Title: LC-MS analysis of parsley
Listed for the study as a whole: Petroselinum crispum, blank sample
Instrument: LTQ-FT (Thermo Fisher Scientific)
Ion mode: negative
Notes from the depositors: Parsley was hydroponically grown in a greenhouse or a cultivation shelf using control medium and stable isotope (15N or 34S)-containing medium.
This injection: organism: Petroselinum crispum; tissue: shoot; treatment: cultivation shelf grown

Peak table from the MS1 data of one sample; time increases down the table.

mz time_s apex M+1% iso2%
337.150 2366 4.5e4 17 -
377.182 2366 2.7e4 - -
381.083 2368 2.3e4 - -
499.240 2373 8.2e4 20 -
779.277 2373 4.0e4 36 12
439.182 2373 2.4e4 23 -
593.209 2375 2.9e4 29 -
509.213 2377 2.9e4 - -
526.214 2377 2.8e4 - -
444.172 2377 2.6e4 - -
515.198 2377 2.1e4 - -
463.219 2379 1.2e5 21 -
835.324 2379 5.2e4 37 -
753.282 2379 5.1e4 32 -
535.203 2379 3.6e4 21 -
327.109 2379 3.2e4 - -
891.408 2379 2.9e4 45 -
417.140 2379 2.6e4 - -
1107.342 2379 2.5e4 57 -
879.408 2381 5.8e4 38 14
961.450 2381 4.9e4 47 16
1189.385 2381 2.5e4 51 -
1033.436 2381 2.4e4 48 -
767.261 2383 5.4e4 37 -
503.141 2383 4.6e4 24 -
849.304 2383 4.5e4 45 -
525.219 2384 3.9e4 - -
647.219 2384 3.0e4 54 -
341.088 2386 6.7e4 19 -
379.161 2386 6.5e4 23 -
385.078 2386 5.4e4 14 -
883.309 2388 5.3e4 36 14
869.330 2388 3.2e4 43 -
371.098 2388 3.1e4 15 -
397.187 2388 2.9e4 - -
757.183 2388 2.3e4 33 -
771.162 2388 2.3e4 38 -
995.456 2390 3.1e4 47 -
535.167 2390 2.2e4 - -
751.267 2392 3.4e4 37 -
1041.368 2392 3.3e4 41 -
899.377 2392 2.6e4 38 -
401.145 2392 2.2e4 - -
447.151 2394 1.1e5 23 -
863.413 2394 5.4e4 38 13
499.146 2394 4.4e4 - -
649.234 2394 3.6e4 37 -
450.177 2394 3.6e4 - -
909.325 2394 2.6e4 44 -
619.167 2398 3.3e4 28 -
573.183 2398 2.8e4 37 -
869.366 2398 2.7e4 44 -
565.178 2400 5.2e4 26 -
889.262 2400 2.8e4 29 -
589.177 2400 2.7e4 - -
353.182 2402 4.1e4 20 -
511.167 2402 3.2e4 22 -
1047.321 2402 2.1e4 42 -
487.092 2404 5.2e4 22 -
463.219 2406 8.4e4 24 -
865.335 2406 6.0e4 37 -
485.224 2406 3.7e4 - -
777.319 2406 3.0e4 43 -
1007.362 2406 2.6e4 44 -
747.235 2406 2.5e4 31 -
597.240 2406 2.4e4 - -
377.182 2406 2.2e4 - -
825.376 2407 1.2e5 45 -
375.166 2407 5.7e4 - -
899.355 2407 4.0e4 50 -
521.224 2407 2.1e4 28 -
723.308 2410 1.2e5 29 8
749.360 2410 1.0e5 40 6
877.371 2410 6.3e4 44 -
707.314 2410 3.9e4 35 -
469.135 2410 2.5e4 26 -
775.303 2412 1.1e5 30 -
415.161 2412 8.4e4 20 -
801.355 2412 5.0e4 44 -
823.361 2412 3.6e4 43 -
859.324 2412 3.0e4 44 -
859.418 2414 3.4e4 42 -
413.145 2416 1.0e5 16 -
827.298 2416 4.5e4 43 -
369.156 2416 4.1e4 24 -
793.314 2416 2.9e4 47 -
1195.303 2416 2.2e4 64 -
651.287 2418 4.3e4 37 -
693.167 2418 4.3e4 34 -
737.158 2418 2.7e4 31 -
475.128 2418 2.5e4 - -
875.355 2418 2.3e4 45 -
845.310 2421 5.1e4 41 -
767.225 2421 3.5e4 - -
367.125 2421 2.7e4 - -
1103.276 2423 4.2e4 44 15
727.304 2423 2.2e4 38 -
391.161 2425 8.1e4 - -
431.156 2425 7.3e4 20 -
827.320 2425 3.1e4 52 -
525.220 2425 3.0e4 22 -
707.242 2425 2.6e4 31 -
324.138 2425 2.4e4 - -
797.255 2425 2.1e4 - -
775.361 2427 1.0e5 36 13
503.178 2427 8.6e4 22 -
825.304 2427 2.8e4 36 -
503.199 2427 2.3e4 - -
687.308 2429 1.0e5 28 -
843.258 2429 8.5e4 31 11
1133.326 2429 5.5e4 62 18
235.119 2429 3.2e4 - -
831.351 2432 7.4e4 33 -
773.346 2432 4.1e4 33 -
384.115 2432 3.9e4 27 -
875.321 2432 3.5e4 37 -
589.214 2432 3.1e4 27 -
823.194 2434 8.4e4 39 11
629.246 2434 8.0e4 28 -
723.272 2434 5.6e4 27 -
741.320 2434 4.8e4 35 -
338.088 2434 4.8e4 - -
451.182 2434 4.8e4 16 -
841.372 2434 2.8e4 54 -
449.167 2434 2.8e4 21 -
565.251 2434 2.4e4 - -
739.304 2436 1.0e5 38 -
367.104 2436 8.4e4 19 -
849.305 2436 6.0e4 36 -
660.215 2436 4.1e4 40 -
909.326 2436 3.0e4 46 -
713.288 2438 1.0e5 28 -
491.050 2438 8.2e4 17 -
437.203 2438 3.4e4 - -
715.304 2438 2.7e4 29 -
631.261 2440 5.0e4 32 -
869.366 2440 4.7e4 52 -
647.219 2440 3.9e4 32 -
873.304 2444 5.4e4 34 -
757.256 2444 4.2e4 - -
589.177 2446 1.2e5 27 -
613.214 2446 3.5e4 - -
417.177 2446 3.2e4 23 -
959.341 2446 2.4e4 45 -
963.408 2448 4.6e4 54 -
623.198 2448 3.4e4 - -
487.146 2448 2.7e4 - -
419.192 2448 2.7e4 - -
393.177 2448 2.3e4 - -
803.262 2448 2.2e4 - -
511.167 2448 2.1e4 - -
807.329 2450 5.4e4 40 -
833.345 2450 5.1e4 39 -
865.335 2450 3.6e4 52 -
741.261 2450 3.6e4 35 -
549.183 2450 2.7e4 23 -
325.093 2451 2.5e4 22 -
478.157 2451 2.4e4 23 -
561.219 2453 3.8e4 37 -
607.261 2455 6.1e4 27 -
643.224 2455 6.0e4 39 11
753.261 2455 3.3e4 27 -
455.214 2455 2.7e4 - -
453.234 2457 1.0e5 22 -
855.351 2457 9.7e4 43 10
927.314 2457 3.1e4 61 -
581.188 2457 2.5e4 23 -
614.200 2457 2.3e4 - -
895.402 2459 2.6e4 33 -
516.229 2459 2.4e4 - -
690.974 2459 2.2e4 - -
841.205 2459 2.1e4 50 -
769.351 2459 2.1e4 46 -
392.164 2461 4.6e4 15 -
791.335 2461 3.8e4 30 -
463.219 2461 2.6e4 38 -
879.371 2463 1.2e5 45 14
461.203 2463 8.8e4 21 -
973.356 2463 7.4e4 45 17
799.304 2463 5.0e4 37 18
965.387 2463 4.4e4 53 17
475.172 2463 3.0e4 - -
631.188 2463 2.8e4 29 -
761.267 2463 2.7e4 47 -
903.410 2463 2.4e4 57 -
524.199 2463 2.2e4 29 -
951.335 2465 1.2e5 38 11
513.162 2465 7.1e4 21 -
777.282 2465 4.2e4 41 -
525.219 2465 3.0e4 - -
507.198 2465 2.9e4 25 -
683.255 2467 7.9e4 34 -
857.309 2467 6.3e4 53 11
345.155 2467 4.8e4 24 -
863.320 2467 4.4e4 42 -
853.299 2467 3.8e4 48 -
408.151 2467 3.2e4 - -
811.288 2467 2.5e4 48 -
833.309 2467 2.4e4 42 -
614.190 2467 2.2e4 - -
